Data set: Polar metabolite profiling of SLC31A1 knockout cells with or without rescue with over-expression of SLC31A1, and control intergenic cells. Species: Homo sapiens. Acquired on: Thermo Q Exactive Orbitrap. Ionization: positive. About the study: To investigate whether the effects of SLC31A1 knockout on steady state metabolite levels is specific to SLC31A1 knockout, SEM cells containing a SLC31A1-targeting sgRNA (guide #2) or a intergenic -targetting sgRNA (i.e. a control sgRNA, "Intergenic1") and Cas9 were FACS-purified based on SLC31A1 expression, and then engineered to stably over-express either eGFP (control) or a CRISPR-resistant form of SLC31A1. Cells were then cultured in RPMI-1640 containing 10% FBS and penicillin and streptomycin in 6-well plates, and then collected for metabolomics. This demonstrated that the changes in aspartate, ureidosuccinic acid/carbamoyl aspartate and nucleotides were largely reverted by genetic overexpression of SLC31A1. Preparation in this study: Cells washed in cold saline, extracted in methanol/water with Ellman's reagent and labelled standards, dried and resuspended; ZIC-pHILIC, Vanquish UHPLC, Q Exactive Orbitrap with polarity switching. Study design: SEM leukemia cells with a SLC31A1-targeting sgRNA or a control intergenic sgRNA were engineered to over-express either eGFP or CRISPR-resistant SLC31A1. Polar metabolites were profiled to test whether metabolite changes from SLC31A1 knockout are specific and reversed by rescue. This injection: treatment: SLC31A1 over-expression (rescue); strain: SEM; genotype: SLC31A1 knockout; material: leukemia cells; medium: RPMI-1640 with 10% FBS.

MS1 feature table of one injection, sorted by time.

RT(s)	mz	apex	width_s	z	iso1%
314	112.051	3.8e5	24	-	-
314	137.046	3.3e5	17	-	-
314	309.065	2.9e5	6	-	-
315	182.190	9.7e5	30	1	13
317	811.977	1.2e6	67	-	-
320	414.035	3.0e5	65	-	-
322	176.164	2.4e5	14	-	-
325	413.983	3.5e5	56	-	-
325	611.002	3.2e5	13	1	42
326	155.062	6.2e5	13	-	-
326	378.969	6.1e5	73	-	-
330	198.087	1.7e6	10	-	-
330	398.978	1.1e6	8	-	-
330	243.061	9.3e5	70	-	-
330	442.220	8.7e5	11	1	22
330	345.238	6.4e5	11	-	-
330	403.005	5.5e5	10	-	-
330	416.213	5.0e5	10	-	-
330	245.095	4.2e5	78	-	-
330	160.043	3.1e5	8	-	-
330	373.197	2.6e5	8	-	-
331	309.127	3.6e6	10	1	13
331	118.086	2.5e6	16	-	-
331	215.066	1.5e6	13	-	-
331	202.071	8.0e5	11	-	-
331	319.020	8.0e5	76	-	-
331	165.076	7.5e5	10	-	-
331	338.035	6.6e5	94	-	-
331	183.076	6.6e5	17	-	-
331	182.102	4.9e5	6	-	-
331	319.136	4.5e5	8	-	-
331	103.955	4.4e5	14	-	-
331	155.045	4.0e5	10	-	-
331	197.092	3.3e5	10	-	-
331	109.040	3.2e5	6	-	-
331	226.132	3.2e5	6	-	-
331	296.089	2.9e5	6	-	-
331	287.087	2.7e5	14	-	-
331	111.051	2.5e5	14	-	-
331	172.097	2.2e5	21	-	-
333	294.155	3.6e6	13	1	15
333	389.228	3.0e6	21	1	19
333	345.087	1.9e6	10	1	19
333	144.102	1.4e6	13	-	-
333	276.144	1.3e6	13	-	-
333	233.915	8.8e5	19	-	-
333	179.056	7.5e5	13	-	-
333	213.087	6.6e5	52	-	-
333	304.051	5.9e5	71	-	-
333	144.023	5.6e5	13	-	-
333	339.027	4.3e5	86	-	-
333	89.071	3.9e5	16	-	-
333	82.053	3.8e5	10	-	-
333	233.039	3.5e5	10	-	-
333	206.066	3.4e5	10	-	-
333	103.039	3.4e5	25	-	-
333	152.071	3.3e5	38	-	-
333	201.123	3.2e5	17	-	-
333	220.082	3.1e5	13	-	-
333	126.012	2.9e5	13	-	-
333	363.028	2.8e5	8	-	-
333	232.082	2.6e5	33	-	-
333	301.212	2.4e5	29	-	-
333	372.187	2.4e5	19	-	-
333	243.098	2.4e5	41	-	-
333	259.093	2.2e5	32	-	-
333	229.119	2.2e5	19	-	-
333	245.077	2.1e5	25	-	-
334	418.961	3.1e6	16	1	17
334	132.097	1.5e6	10	-	-
334	315.228	1.2e6	73	1	18
334	434.936	8.7e5	21	-	-
334	235.913	8.5e5	19	-	-
334	186.076	6.9e5	29	-	-
334	148.060	5.9e5	68	-	-
334	187.144	5.1e5	21	-	-
334	148.097	4.3e5	13	-	-
334	257.150	3.7e5	38	-	-
334	273.181	3.1e5	24	-	-
334	229.082	2.9e5	27	-	-
334	156.102	2.9e5	46	-	-
334	338.019	2.8e5	11	-	-
334	205.119	2.7e5	29	-	-
334	212.103	2.5e5	32	-	-
334	269.124	2.5e5	11	-	-
334	168.113	2.5e5	8	-	-
334	243.152	2.2e5	13	-	-
334	230.103	2.1e5	13	-	-
334	288.236	2.1e5	22	-	-
334	188.075	2.0e5	17	-	-
336	138.116	3.0e6	17	-	-
336	209.092	1.5e6	16	-	-
336	137.082	1.4e6	8	-	-
336	154.097	9.6e5	8	-	-
336	113.071	9.4e5	86	-	-
336	314.181	7.8e5	32	-	-
336	309.065	7.3e5	8	-	-
336	193.108	6.7e5	6	-	-
336	117.066	4.1e5	11	-	-
336	162.112	4.0e5	17	-	-
336	102.066	3.9e5	11	-	-
336	174.112	3.6e5	22	-	-
336	331.239	3.1e5	11	-	-
336	584.283	2.8e5	24	-	-
336	241.119	2.7e5	8	-	-
336	234.134	2.5e5	13	-	-
336	154.086	2.4e5	21	-	-
336	178.097	2.2e5	10	-	-
336	259.129	2.2e5	13	-	-
336	256.175	2.2e5	19	-	-
338	131.082	2.1e6	16	-	-
338	132.107	1.5e6	16	-	-
338	289.137	1.5e6	16	-	-
338	173.128	1.4e6	21	-	-
338	217.097	6.1e5	13	-	-
338	192.065	5.1e5	16	-	-
338	132.061	4.4e5	16	-	-
338	86.099	4.1e5	14	-	-
338	373.169	3.9e5	14	-	-
339	132.097	1.1e6	22	-	-
339	207.141	9.9e5	14	-	-
339	76.076	6.8e5	19	-	-
339	86.060	6.3e5	35	-	-
339	208.064	6.2e5	17	-	-
339	180.146	6.0e5	19	-	-
339	837.919	4.7e5	16	-	-
339	120.044	3.0e5	32	-	-
339	260.009	2.6e5	11	-	-
339	87.093	2.0e5	10	-	-
341	331.244	5.0e5	21	-	-
341	271.202	4.0e5	110	-	-
341	132.066	3.5e5	46	-	-
341	141.123	3.1e5	22	-	-
341	297.154	3.1e5	30	-	-
341	375.249	2.2e5	19	-	-
341	438.379	2.2e5	16	-	-
342	85.076	3.3e6	10	-	-
342	139.050	2.8e6	30	-	-
342	164.092	2.0e6	19	-	-
342	103.087	1.9e6	6	-	-
342	180.077	1.9e6	27	-	-
342	146.081	1.5e6	19	-	-
342	343.296	1.2e6	216	-	-
342	732.554	1.1e6	54	1	47
342	199.180	7.9e5	29	-	-
342	227.139	5.1e5	43	-	-
342	520.509	4.9e5	29	1	36
342	139.124	4.7e5	16	-	-
342	201.052	4.7e5	17	-	-
342	164.071	3.9e5	19	-	-
342	424.363	3.4e5	126	-	-
342	389.122	3.0e5	22	-	-
342	199.108	2.9e5	81	-	-
342	459.976	2.9e5	30	-	-
342	171.124	2.8e5	25	-	-
342	811.605	2.6e5	16	-	-
342	193.134	2.5e5	86	-	-
342	301.137	2.4e5	17	-	-
342	204.133	2.3e5	11	-	-
342	144.081	2.0e5	10	-	-
344	760.586	3.7e6	57	1	49
344	788.617	3.1e6	46	1	44
344	239.139	2.1e6	102	-	-
344	786.601	1.8e6	57	1	54
344	301.049	1.8e6	24	1	14
344	234.077	1.7e6	30	-	-
344	311.119	8.6e5	14	-	-
344	169.061	8.2e5	36	-	-
344	142.086	7.2e5	32	-	-
344	331.207	4.9e5	17	-	-
344	244.191	4.3e5	106	-	-
344	361.233	3.7e5	36	-	-
344	175.087	3.1e5	14	-	-
344	328.160	3.1e5	33	-	-
344	774.601	3.1e5	54	-	-
344	428.259	2.6e5	17	-	-
344	207.643	2.5e5	13	-	-
344	289.176	2.4e5	24	-	-
344	332.146	2.2e5	11	-	-
344	735.573	2.2e5	49	-	-
344	290.134	2.0e5	13	-	-
345	188.092	2.1e6	27	-	-
345	146.092	1.6e6	19	-	-
345	217.118	1.2e6	33	-	-
345	134.117	1.0e6	30	-	-
345	266.088	6.9e5	22	-	-
345	758.570	6.7e5	46	-	-
345	99.055	5.9e5	67	-	-
345	746.606	3.6e5	46	1	61
345	812.616	3.3e5	43	-	-
345	556.442	3.1e5	59	-	-
345	400.244	2.8e5	103	-	-
345	116.107	2.6e5	32	-	-
345	747.574	2.6e5	35	-	-
345	139.113	2.6e5	13	-	-
345	204.113	2.5e5	16	-	-
345	230.139	2.4e5	89	-	-
345	200.165	2.1e5	19	-	-
345	430.210	2.1e5	13	-	-
345	405.260	2.1e5	24	-	-
